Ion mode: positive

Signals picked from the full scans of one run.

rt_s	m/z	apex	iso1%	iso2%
991	628.213	2.4e1	-	-
991	661.504	2.1e1	-	-
991	561.530	2.0e1	-	-
991	429.330	2.0e1	-	-
991	487.363	1.6e1	-	-
991	688.508	1.5e1	-	-
992	660.641	4.3e1	-	-
992	677.509	2.0e1	-	-
992	593.165	1.3e1	-	-
992	632.620	4.9e1	-	-
992	406.339	4.2e1	-	-
992	595.608	3.7e1	-	-
992	692.690	2.8e1	-	-
992	103.960	2.5e1	-	-
992	339.355	1.5e1	-	-
992	726.690	1.5e1	-	-
992	543.470	1.2e1	-	-
992	105.955	1.1e1	-	-
993	633.614	4.3e1	-	-
993	596.608	4.1e1	-	-
993	540.561	3.1e1	-	-
993	716.713	2.2e1	-	-
993	720.736	2.0e1	-	-
993	712.674	1.9e1	-	-
993	617.151	1.9e1	-	-
993	410.356	1.5e1	-	-
993	705.707	1.5e1	-	-
993	690.678	3.6e1	-	-
993	676.681	3.4e1	-	-
993	556.586	2.6e1	-	-
993	631.122	2.1e1	-	-
993	707.506	2.1e1	-	-
993	639.659	1.9e1	-	-
993	459.342	1.2e1	-	-
993	393.305	1.1e1	-	-
994	648.641	4.5e1	-	-
994	658.628	4.3e1	-	-
994	510.506	2.9e1	-	-
994	563.537	2.8e1	-	-
994	614.569	2.8e1	-	-
994	526.437	1.6e1	-	-
994	655.592	1.2e1	-	-
994	619.601	3.7e1	-	-
994	601.548	2.7e1	-	-
994	614.177	2.3e1	-	-
994	525.511	2.1e1	-	-
994	528.549	1.9e1	-	-
994	140.999	1.3e1	-	-
995	662.670	4.3e1	-	-
995	644.628	3.7e1	-	-
995	524.520	3.5e1	-	-
995	534.510	3.0e1	-	-
995	560.522	2.8e1	-	-
995	371.286	2.1e1	-	-
995	644.608	3.1e1	-	-
995	573.439	2.6e1	-	-
995	429.325	2.6e1	-	-
995	704.716	2.4e1	-	-
995	546.508	2.2e1	-	-
996	616.582	3.8e1	-	-
996	623.622	3.2e1	-	-
996	548.530	3.1e1	-	-
996	654.601	2.7e1	-	-
996	686.679	2.4e1	-	-
996	103.960	2.3e1	-	-
996	124.091	1.5e1	-	-
996	454.384	1.2e1	-	-
996	149.940	1.2e1	-	-
996	650.663	4.6e1	-	-
996	538.531	4.1e1	-	-
996	593.579	3.8e1	-	-
996	621.631	3.7e1	-	-
996	445.320	3.6e1	-	-
996	688.674	2.8e1	-	-
996	569.592	2.1e1	-	-
996	396.341	8.1e0	-	-
997	532.493	2.9e1	-	-
997	250.186	2.2e1	-	-
997	637.659	2.1e1	-	-
997	440.370	1.4e1	-	-
997	540.552	3.5e1	-	-
997	441.355	2.6e1	-	-
997	589.552	2.5e1	-	-
997	529.427	2.2e1	-	-
997	689.545	1.3e1	-	-
997	491.434	1.2e1	-	-
998	536.519	4.1e1	-	-
998	577.550	3.3e1	-	-
998	697.619	1.5e1	-	-
998	518.473	1.4e1	-	-
998	584.524	1.3e1	-	-
998	599.528	2.2e1	-	-
998	528.419	1.8e1	-	-
998	327.260	1.4e1	-	-
998	495.470	1.2e1	-	-
999	622.631	4.6e1	-	-
999	357.267	4.5e1	-	-
999	533.361	1.6e1	-	-
999	500.525	1.4e1	-	-
999	497.485	1.0e1	-	-
1000	401.297	3.9e1	-	-
1000	635.636	2.7e1	-	-
1000	663.667	1.7e1	-	-
1000	636.641	4.6e1	-	-
1000	579.562	3.8e1	-	-
1000	553.552	3.1e1	-	-
1000	678.696	2.9e1	-	-
1000	443.338	2.3e1	-	-
1001	665.691	2.0e1	-	-
1001	611.635	1.7e1	-	-
1001	806.587	1.3e1	-	-
1001	558.504	1.3e1	-	-
1001	111.023	4.3e1	-	-
1001	662.672	4.1e1	-	-
1001	538.549	3.3e1	-	-
1001	656.609	3.2e1	-	-
1001	473.360	2.1e1	-	-
1001	521.492	2.0e1	-	-
1002	524.524	3.7e1	-	-
1002	642.601	2.8e1	-	-
1002	680.694	2.5e1	-	-
1002	102.089	1.7e1	-	-
1002	619.592	4.3e1	-	-
1002	660.649	3.8e1	-	-
1002	593.586	3.2e1	-	-
1002	554.566	3.2e1	-	-
1002	763.530	1.5e1	-	-
1002	483.468	1.2e1	-	-
1003	692.715	2.9e1	-	-
1003	534.515	2.7e1	-	-
1003	510.512	2.5e1	-	-
1003	625.657	2.1e1	-	-
1003	710.670	1.6e1	-	-
1003	509.493	1.5e1	-	-
1003	583.503	1.5e1	-	-
1003	406.331	2.9e1	-	-
1003	575.528	2.7e1	-	-
1003	313.242	2.6e1	-	-
1003	496.488	2.6e1	-	-
1003	555.567	2.6e1	-	-
1003	556.583	2.2e1	-	-
1003	708.532	2.2e1	-	-
1004	607.596	4.6e1	-	-
1004	182.196	4.2e1	-	-
1004	111.021	3.9e1	-	-
1004	644.623	3.8e1	-	-
1004	672.641	3.4e1	-	-
1004	556.476	1.8e1	-	-
1004	544.474	1.6e1	-	-
1004	250.187	1.4e1	-	-
1004	170.105	1.3e1	-	-
1004	507.359	1.1e1	-	-
1004	617.577	3.0e1	-	-
1004	651.668	2.7e1	-	-
1004	520.489	2.2e1	-	-
1004	663.685	1.9e1	-	-
1004	575.409	1.8e1	-	-
1004	503.443	1.2e1	-	-
1005	674.654	3.1e1	-	-
1005	265.968	2.0e1	-	-
1005	331.226	1.1e1	-	-
1005	577.556	3.7e1	-	-
1005	567.567	3.6e1	-	-
1005	666.671	3.4e1	-	-
1005	609.619	3.4e1	-	-
1005	627.553	2.5e1	-	-
1005	643.607	2.0e1	-	-
1005	685.427	8.1e0	-	-
1006	632.609	4.4e1	-	-
1006	614.568	4.0e1	-	-
1006	112.088	2.3e1	-	-
1006	519.470	1.8e1	-	-
1006	726.680	1.2e1	-	-
1006	596.619	4.7e1	56	-
1006	601.549	3.0e1	-	-
1006	557.487	1.9e1	-	-
1006	571.487	1.6e1	-	-
1007	650.666	4.4e1	-	-
1007	574.534	3.8e1	-	-
1007	631.590	3.0e1	-	-
1007	399.318	2.6e1	-	-
1007	380.344	1.1e1	-	-
1007	401.292	3.3e1	-	-
1007	595.615	3.1e1	-	-
1007	684.629	2.1e1	-	-
1007	226.963	1.2e1	-	-
1008	591.564	3.7e1	-	-
1008	548.523	3.5e1	-	-
1008	407.338	2.1e1	-	-
1008	671.629	1.9e1	-	-
1008	250.184	1.5e1	-	-
1008	503.430	1.3e1	-	-
1008	357.268	4.2e1	-	-
1008	658.629	3.1e1	-	-
1008	583.613	2.3e1	-	-
1008	559.502	2.3e1	-	-
1008	129.990	2.0e1	-	-
1008	698.660	2.0e1	-	-
1008	520.500	1.7e1	-	-
1009	562.544	3.9e1	-	-
1009	588.553	3.8e1	-	-
1009	621.624	3.5e1	-	-
1009	146.984	3.5e1	-	-
1009	554.566	4.2e1	-	-
1009	614.551	3.0e1	-	-
1009	657.599	1.9e1	-	-
1009	664.482	1.5e1	-	-
1009	501.403	1.5e1	-	-
1009	526.419	1.2e1	-	-
1010	632.625	4.0e1	-	-
1010	534.509	3.0e1	-	-
1010	539.537	2.9e1	-	-
1010	716.713	2.5e1	-	-
1010	569.584	2.2e1	-	-
1010	733.564	2.1e1	-	-
1010	551.411	1.7e1	-	-
1010	494.476	1.6e1	-	-
1010	136.025	1.2e1	-	-
1010	784.743	9.2e0	-	-
1010	543.132	4.2e1	-	-
1010	647.634	3.3e1	-	-
1010	678.673	3.3e1	-	-
1010	563.525	3.3e1	-	-
1010	557.109	3.2e1	-	-
1010	641.582	2.3e1	-	-
1010	341.275	2.1e1	-	-
1010	529.448	2.1e1	-	-
1010	261.145	2.0e1	-	-
1010	667.700	2.0e1	-	-
1010	533.487	1.8e1	-	-
1010	715.696	1.6e1	-	-
1010	564.211	1.5e1	-	-
1011	676.677	3.5e1	-	-
1011	628.590	2.7e1	-	-
1011	537.519	2.6e1	-	-
1011	597.623	2.5e1	-	-
1011	680.706	2.5e1	-	-
1011	587.535	2.5e1	-	-
1011	498.506	2.1e1	-	-
1011	707.680	1.9e1	-	-
1011	112.018	1.4e1	-	-
1011	738.687	1.2e1	-	-
1011	719.730	9.1e0	-	-
1011	616.587	4.7e1	-	-
1011	628.577	3.2e1	-	-
1011	552.188	3.1e1	-	-
1011	217.111	3.1e1	-	-
1011	560.521	3.0e1	-	-
1011	555.577	2.7e1	-	-
1011	546.512	2.4e1	-	-
1011	518.481	1.7e1	-	-
1012	565.547	3.6e1	-	-
1012	524.514	3.3e1	-	-
1012	539.179	3.3e1	-	-
1013	652.672	4.0e1	-	-
1013	664.679	3.8e1	-	-
1013	385.300	3.0e1	-	-
1013	683.634	1.8e1	-	-
1013	724.666	1.6e1	-	-
1013	660.629	4.4e1	-	-
1013	601.551	3.1e1	-	-
1013	146.986	2.8e1	-	-
1013	623.634	2.5e1	-	-
1013	655.600	2.0e1	-	-
1013	750.518	2.0e1	-	-
1013	507.468	1.4e1	-	-
1014	548.521	3.5e1	-	-
1014	645.623	3.0e1	-	-
1014	561.514	2.5e1	-	-
1014	359.238	1.3e1	-	-
1014	549.514	3.0e1	-	-
1014	633.613	2.9e1	-	-
1014	414.278	2.8e1	-	-
1014	647.626	2.5e1	-	-
1014	654.591	2.2e1	-	-
1014	639.568	2.1e1	-	-
1014	540.420	1.1e1	-	-
1015	638.649	4.8e1	-	-
1015	632.618	4.7e1	-	-
1015	554.571	3.9e1	-	-
1015	563.533	3.2e1	-	-
1015	573.495	2.5e1	-	-
1015	385.295	2.5e1	-	-
1015	558.499	2.4e1	-	-
1015	595.606	4.7e1	-	-
1015	536.524	4.3e1	-	-
1015	512.528	3.3e1	-	-
1015	496.486	2.9e1	-	-
1015	525.523	2.8e1	-	-
1016	662.658	4.5e1	-	-
1016	357.267	4.2e1	-	-
1016	637.640	3.2e1	-	-
1016	553.552	3.1e1	-	-
1016	629.584	2.9e1	-	-
1016	535.502	2.5e1	-	-
1016	392.310	2.2e1	-	-
1016	111.023	1.9e1	-	-
1016	471.352	1.5e1	-	-
1016	304.980	8.4e0	-	-
1016	588.544	4.4e1	-	-
1016	659.621	3.0e1	-	-
1016	612.638	2.1e1	-	-
1016	507.482	1.6e1	-	-
1016	124.091	1.2e1	-	-
1017	593.592	4.8e1	-	-
1017	512.523	2.7e1	-	-
1017	572.510	2.3e1	-	-
1017	694.503	1.5e1	-	-
1017	380.338	1.3e1	-	-
1017	504.448	1.2e1	-	-
1017	483.481	8.1e0	-	-
1017	632.605	4.6e1	-	-
1017	582.607	4.2e1	-	-
1017	692.702	3.0e1	-	-
1017	520.492	2.6e1	-	-
1017	661.649	2.4e1	-	-
1017	639.673	2.0e1	-	-
1017	543.453	1.7e1	-	-
1017	542.576	1.7e1	-	-
1017	709.519	1.6e1	-	-
1017	693.616	1.4e1	-	-
1017	440.357	1.3e1	-	-
1018	539.546	3.0e1	-	-
1018	663.470	3.0e1	-	-
1018	526.540	2.9e1	-	-
1018	111.020	1.5e1	-	-
1018	500.524	9.1e0	-	-
1018	602.568	4.4e1	-	-
1018	603.571	4.2e1	-	-
1018	536.531	3.4e1	-	-
1018	656.607	2.8e1	-	-
1018	691.706	1.6e1	-	-
1019	401.291	3.7e1	-	-
1019	217.107	2.5e1	-	-
1019	708.528	2.0e1	-	-
1019	565.556	3.7e1	-	-
1019	699.633	2.0e1	-	-
1019	953.602	1.9e1	-	-
1020	697.660	3.8e1	-	-
1020	951.587	2.5e1	-	-
1020	149.938	1.0e1	-	-
1020	360.333	4.2e1	-	-
1020	340.041	3.0e1	-	-
1020	663.486	2.6e1	-	-
1020	722.570	2.1e1	-	-
1020	666.594	1.8e1	-	-
1021	284.187	3.6e1	-	-
1021	392.309	2.7e1	-	-
1021	175.152	2.1e1	-	-
1021	639.556	1.9e1	-	-
1021	526.441	1.8e1	-	-
1021	669.588	1.7e1	-	-
1021	969.631	1.2e1	-	-
1021	934.539	4.5e1	-	-
1021	975.552	3.4e1	-	-
1021	962.588	3.3e1	-	-
1021	445.328	3.1e1	-	-
1021	716.715	2.9e1	-	-
1021	888.523	2.7e1	-	-
1021	619.444	2.5e1	-	-
1021	341.278	2.2e1	-	-
1021	671.638	1.9e1	-	-
1021	484.490	1.6e1	-	-
1022	313.243	3.2e1	-	-
1022	510.510	3.1e1	-	-
1022	627.565	3.0e1	-	-
1022	685.640	2.9e1	-	-
1022	661.658	2.7e1	-	-
1022	915.466	2.6e1	-	-
1022	949.507	1.3e1	-	-
1022	536.522	4.9e1	-	-
1022	975.568	4.2e1	63	-
1022	633.621	3.7e1	-	-
1022	686.664	3.6e1	-	-
1022	553.558	3.3e1	-	-
1022	612.552	3.3e1	-	-
1022	968.636	2.7e1	-	-
1022	399.324	2.7e1	-	-
1022	929.598	2.2e1	-	-
1022	473.363	2.0e1	-	-
1022	485.374	1.8e1	-	-
1023	956.634	4.3e1	-	-
1023	570.484	2.6e1	-	-
1023	525.520	2.4e1	-	-
1023	697.642	1.9e1	-	-
1023	713.653	1.4e1	-	-
1023	672.654	3.6e1	-	-
1023	691.690	3.5e1	-	-
1023	641.582	3.4e1	-	-
1023	111.020	1.4e1	-	-
1023	512.411	1.4e1	-	-
1024	588.543	4.7e1	-	-
1024	565.548	4.4e1	-	-
1024	631.595	4.4e1	-	-
1024	680.698	4.0e1	-	-
1024	652.679	3.9e1	-	-
1024	682.662	3.8e1	-	-
1024	597.621	3.5e1	-	-
1024	558.500	2.8e1	-	-
1024	509.491	2.4e1	-	-
